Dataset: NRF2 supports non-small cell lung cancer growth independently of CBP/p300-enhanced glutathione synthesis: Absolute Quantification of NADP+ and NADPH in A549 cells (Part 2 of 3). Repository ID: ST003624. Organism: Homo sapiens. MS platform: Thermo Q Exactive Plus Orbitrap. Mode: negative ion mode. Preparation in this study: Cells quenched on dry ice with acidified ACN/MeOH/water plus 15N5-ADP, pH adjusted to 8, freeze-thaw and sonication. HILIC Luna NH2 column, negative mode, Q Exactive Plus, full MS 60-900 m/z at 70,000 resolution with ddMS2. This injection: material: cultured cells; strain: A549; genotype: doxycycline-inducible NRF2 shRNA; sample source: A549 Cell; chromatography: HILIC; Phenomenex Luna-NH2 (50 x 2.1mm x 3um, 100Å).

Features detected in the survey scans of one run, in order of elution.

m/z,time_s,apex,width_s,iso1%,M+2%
130.051,61,8.0e5,8,-,-
157.060,61,7.4e5,24,-,-
132.982,61,5.8e5,28,-,-
172.081,61,5.2e5,8,-,-
196.984,61,4.9e5,16,-,-
217.014,61,2.8e5,20,-,-
421.002,61,2.0e5,9,-,-
301.096,61,2.0e5,5,-,-
384.951,61,1.5e5,11,-,-
276.145,61,1.4e5,6,-,-
400.925,61,1.3e5,4,-,-
78.966,61,1.1e5,4,-,-
287.987,61,8.5e4,12,-,-
321.017,61,7.6e4,3,-,-
170.073,61,4.5e5,23,-,-
262.990,61,3.0e5,5,-,-
264.971,61,2.7e5,22,-,-
198.104,61,2.6e5,19,-,-
214.145,61,2.0e5,15,-,-
436.976,61,1.9e5,9,-,-
303.006,61,1.8e5,4,-,-
105.046,61,1.5e5,11,-,-
318.922,61,1.2e5,9,-,-
293.002,61,1.0e5,6,-,-
136.992,61,7.3e4,8,-,-
280.945,61,1.0e5,13,-,-
201.117,61,9.4e4,12,-,-
141.034,61,1.4e5,5,-,-
188.118,61,9.8e4,14,-,-
64.007,61,9.3e4,8,-,-
141.054,61,8.2e4,8,-,-
220.945,62,3.7e5,7,-,-
155.002,62,2.0e5,16,-,-
318.980,62,1.8e5,5,-,-
301.167,62,1.6e5,18,-,-
284.091,62,1.6e5,11,-,-
66.018,62,1.3e5,7,-,-
61.021,62,1.3e5,3,-,-
184.088,62,1.1e5,20,-,-
270.935,62,1.0e5,10,-,-
